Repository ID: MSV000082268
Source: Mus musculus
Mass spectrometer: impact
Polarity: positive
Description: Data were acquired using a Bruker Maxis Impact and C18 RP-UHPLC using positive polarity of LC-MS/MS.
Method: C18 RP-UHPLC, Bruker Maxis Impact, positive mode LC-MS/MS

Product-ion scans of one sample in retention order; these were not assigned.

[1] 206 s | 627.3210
415.9739; 41 | 542.0121; 80 | 560.0164; 44 | 569.3112; 35 | 622.0242; 54 | 624.0325; 673 | 625.0388; 198 | 627.3201; 999

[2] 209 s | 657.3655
622.0275; 52 | 657.3677; 999

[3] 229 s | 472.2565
133.0856; 50 | 321.1233; 41 | 469.2485; 185 | 469.7483; 103 | 470.2597; 39 | 472.2572; 999

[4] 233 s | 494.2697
89.0604; 51 | 491.2663; 136 | 491.7628; 145 | 494.2700; 999

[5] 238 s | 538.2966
535.2863; 54 | 535.7897; 104 | 536.2952; 29 | 538.2970; 999

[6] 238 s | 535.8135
144.0794; 999

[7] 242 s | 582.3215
133.0867; 34 | 177.1110; 44 | 558.0168; 81 | 579.3140; 64 | 579.8179; 101 | 582.3211; 999

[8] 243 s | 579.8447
133.0867; 999

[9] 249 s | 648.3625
188.1027; 82 | 645.3531; 65 | 646.3598; 46 | 648.3619; 999

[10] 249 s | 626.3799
541.0095; 112 | 622.0278; 52 | 623.0312; 999 | 624.0325; 223

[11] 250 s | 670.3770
133.0858; 79 | 622.0293; 105 | 667.3704; 61 | 667.8734; 51 | 670.3738; 999

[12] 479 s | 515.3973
112.0290; 306 | 121.0326; 102 | 131.0009; 185 | 149.0114; 149 | 167.0242; 127 | 203.1302; 47 | 223.0493; 388 | 231.1424; 395 | 240.1501; 214 | 295.1966; 181 | 313.2059; 272 | 313.2715; 72 | 314.2115; 60 | 331.2151; 534 | 332.2211; 138 | 349.2238; 56 | 350.2587; 999 | 350.7602; 632 | 351.2638; 153 | 357.2320; 41 | 359.7649; 42 | 363.1774; 95 | 387.2436; 452 | 388.2495; 58 | 405.2519; 117 | 419.2337; 48

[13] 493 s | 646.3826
161.0599; 212 | 175.1124; 72 | 177.0908; 48 | 217.1227; 999 | 218.1267; 144 | 261.1492; 508 | 262.1533; 93 | 269.1551; 41 | 325.2175; 918 | 326.2203; 213 | 367.2300; 53

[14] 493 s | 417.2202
98.9751; 47 | 325.2175; 999 | 326.2206; 192

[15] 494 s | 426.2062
325.2177; 999 | 326.2218; 193 | 338.0954; 192 | 339.0991; 58 | 340.0955; 73 | 358.0711; 67

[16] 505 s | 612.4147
331.2133; 54 | 447.2927; 63 | 609.4133; 74 | 612.4141; 999

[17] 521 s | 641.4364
311.3010; 38 | 641.4338; 999

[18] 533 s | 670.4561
311.2981; 33 | 670.4555; 999

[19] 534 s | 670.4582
311.2898; 41 | 668.6301; 34 | 670.4570; 999

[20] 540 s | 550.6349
550.6305; 999

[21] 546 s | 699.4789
355.3018; 53 | 384.3314; 222 | 385.3336; 44 | 401.3533; 131 | 665.6022; 76 | 699.4772; 999

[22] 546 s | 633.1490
223.0640; 64 | 224.0667; 90 | 225.0626; 107 | 268.9965; 56 | 286.0103; 50 | 287.0054; 123 | 301.0595; 101 | 302.0615; 49 | 355.0691; 54 | 356.0718; 137 | 357.0704; 168 | 359.0301; 52 | 361.0290; 51 | 633.1535; 999

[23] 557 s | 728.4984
725.1514; 48 | 728.4979; 999

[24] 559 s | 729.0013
186.1250; 57 | 729.0013; 999

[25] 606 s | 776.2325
73.0475; 75 | 167.0563; 82 | 223.0646; 360 | 224.0600; 56 | 225.0465; 83 | 239.0937; 67 | 266.9981; 61 | 281.0533; 108 | 285.0115; 201 | 297.0833; 98 | 299.0628; 367 | 300.0715; 47 | 301.0592; 73 | 341.0229; 87 | 355.0714; 999 | 356.0640; 174 | 357.0670; 152 | 358.0710; 70 | 359.0294; 388 | 360.0376; 70 | 361.0235; 80 | 371.1017; 220 | 372.1044; 67 | 373.0784; 75 | 415.0329; 58 | 429.0926; 303 | 430.0873; 152 | 445.1331; 56 | 503.1089; 45

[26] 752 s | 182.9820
55.9361; 370 | 56.9431; 325 | 71.9286; 286 | 72.9357; 281 | 89.9380; 146 | 90.9461; 459 | 97.9671; 475 | 99.9417; 105 | 100.9419; 174 | 105.9312; 115 | 106.9383; 137 | 107.9486; 149 | 112.9531; 222 | 113.9616; 924 | 115.9420; 78 | 115.9754; 74 | 116.9441; 98 | 116.9702; 149 | 117.9445; 86 | 118.9401; 999 | 123.9436; 67 | 126.9648; 152 | 128.9355; 343 | 129.9743; 62 | 130.9642; 270 | 131.9708; 465 | 132.9432; 64 | 132.9664; 69 | 136.9515; 432 | 140.9492; 243 | 141.9544; 291 | 148.9603; 409 | 150.9477; 66 | 154.9611; 108 | 155.9765; 74 | 159.9663; 130
